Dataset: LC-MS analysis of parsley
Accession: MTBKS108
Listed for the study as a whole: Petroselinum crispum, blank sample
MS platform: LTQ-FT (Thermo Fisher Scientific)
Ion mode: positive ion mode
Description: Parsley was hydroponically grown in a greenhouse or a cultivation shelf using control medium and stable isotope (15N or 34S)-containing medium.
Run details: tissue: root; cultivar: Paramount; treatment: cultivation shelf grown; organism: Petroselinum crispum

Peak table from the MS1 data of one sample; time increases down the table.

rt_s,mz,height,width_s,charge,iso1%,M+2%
3571,550.258,1.8e5,13,1,31,3
3595,782.309,1.9e5,14,1,35,7
3611,798.304,2.4e5,17,1,35,7
3617,436.232,1.4e6,14,1,20,2
3618,407.254,1.4e5,16,1,23,-
3620,582.248,3.6e5,21,1,25,4
3620,566.253,2.0e5,32,1,27,-
3622,564.237,2.4e5,14,1,25,4
3623,637.289,3.8e5,13,1,28,5
3629,568.268,7.2e5,14,1,26,4
3644,1028.340,1.9e5,17,1,47,15
3648,796.288,1.5e5,25,1,34,-
3662,798.303,2.0e5,18,1,35,6
3693,453.259,1.5e6,15,1,21,2
3696,728.305,5.3e5,15,1,31,7
3700,638.273,1.1e6,15,1,27,4
3706,782.309,1.8e5,15,1,37,8
3723,798.307,1.2e6,14,1,34,7
3727,569.253,8.9e5,6,-,-,-
3729,614.314,3.1e5,15,-,-,-
3729,552.878,2.8e5,15,-,-,-
3729,789.825,1.6e5,15,-,-,-
3731,1120.612,2.2e5,17,-,-,-
3731,1124.114,2.1e5,17,-,-,-
3731,502.634,1.8e5,14,-,-,-
3731,1122.361,1.8e5,17,-,-,-
3731,1127.637,1.7e5,18,-,-,-
3731,566.203,1.7e5,17,1,24,-
3733,566.251,1.7e8,17,1,26,3
3733,1131.504,5.6e6,13,1,66,20
3733,1132.007,9.0e5,13,1,52,8
3733,548.244,5.0e5,12,1,29,-
3733,614.339,3.8e5,15,-,-,-
3733,691.130,3.6e5,13,-,-,-
3733,552.907,3.6e5,15,-,-,-
3733,562.953,3.2e5,17,-,-,-
3733,964.826,3.0e5,17,-,-,-
3733,750.205,2.9e5,17,-,-,-
3733,517.718,2.9e5,17,-,-,-
3733,962.245,2.7e5,17,-,-,-
3733,1414.130,2.6e5,11,2,140,-
3733,967.420,2.5e5,17,-,-,-
3733,519.212,2.5e5,17,1,28,-
3733,614.741,2.5e5,17,-,-,-
3733,113.253,2.4e5,15,-,-,-
3733,560.322,2.4e5,17,-,-,-
3733,561.196,2.3e5,17,-,-,-
3733,502.645,2.3e5,11,-,-,-
3733,516.974,2.3e5,17,-,-,-
3733,959.679,2.2e5,17,-,-,-
3733,748.643,2.2e5,17,-,-,-
3733,747.089,2.0e5,17,-,-,-
3733,677.022,2.0e5,17,-,-,-
3733,612.647,2.0e5,17,-,-,-
3733,562.073,2.0e5,17,-,-,-
3733,789.850,2.0e5,14,-,-,-
3733,673.222,1.9e5,17,-,-,-
3733,675.751,1.9e5,17,-,-,-
3733,518.464,1.7e5,17,-,-,-
3733,274.104,1.7e5,13,-,-,-
3733,394.937,1.5e5,15,-,-,-
3733,613.692,1.4e5,17,-,-,-
3733,610.567,1.4e5,17,-,-,-
3733,845.078,1.4e5,17,-,-,-
3735,566.221,1.5e6,17,1,27,11
3735,843.097,2.6e5,17,-,-,-
3735,614.304,2.6e5,7,-,-,-
3735,552.886,1.9e5,17,-,-,-
3735,481.135,1.8e5,17,-,-,-
3735,502.622,1.7e5,13,-,-,-
3735,847.068,1.7e5,17,-,-,-
3735,518.838,1.6e5,17,-,-,-
3735,839.164,1.5e5,17,-,-,-
3735,502.613,1.4e5,13,-,-,-
3735,552.892,1.4e5,13,-,-,-
3736,552.899,3.1e5,18,-,-,-
3736,691.120,2.9e5,14,-,-,-
3736,566.398,1.7e5,15,1,21,-
3736,566.103,1.7e5,13,1,21,-
3736,1382.188,1.6e5,15,-,-,-
3738,614.328,3.6e5,15,-,-,-
3738,394.931,1.6e5,13,-,-,-
3741,782.313,4.3e5,15,1,37,9
3748,262.216,1.6e5,19,1,18,-
3761,262.216,4.2e5,18,1,17,1
3791,782.309,6.3e5,16,1,33,6
3795,509.231,7.6e5,14,1,24,4
3807,741.282,1.4e5,20,1,33,10
3813,725.288,1.7e5,14,1,31,7
3825,566.252,6.6e5,18,1,25,3
3855,624.294,3.0e5,14,1,28,5
3864,782.309,3.8e5,16,1,32,6
3877,380.188,3.5e6,16,1,16,3
3881,1336.688,2.1e5,14,1,73,34
3883,316.284,2.8e5,15,1,19,-
3887,501.144,6.1e5,17,1,15,2
3887,974.532,3.0e5,17,1,52,14
3887,957.505,1.7e5,17,1,52,17
3910,568.268,4.3e5,14,1,25,4
3914,596.263,3.4e5,17,1,28,5
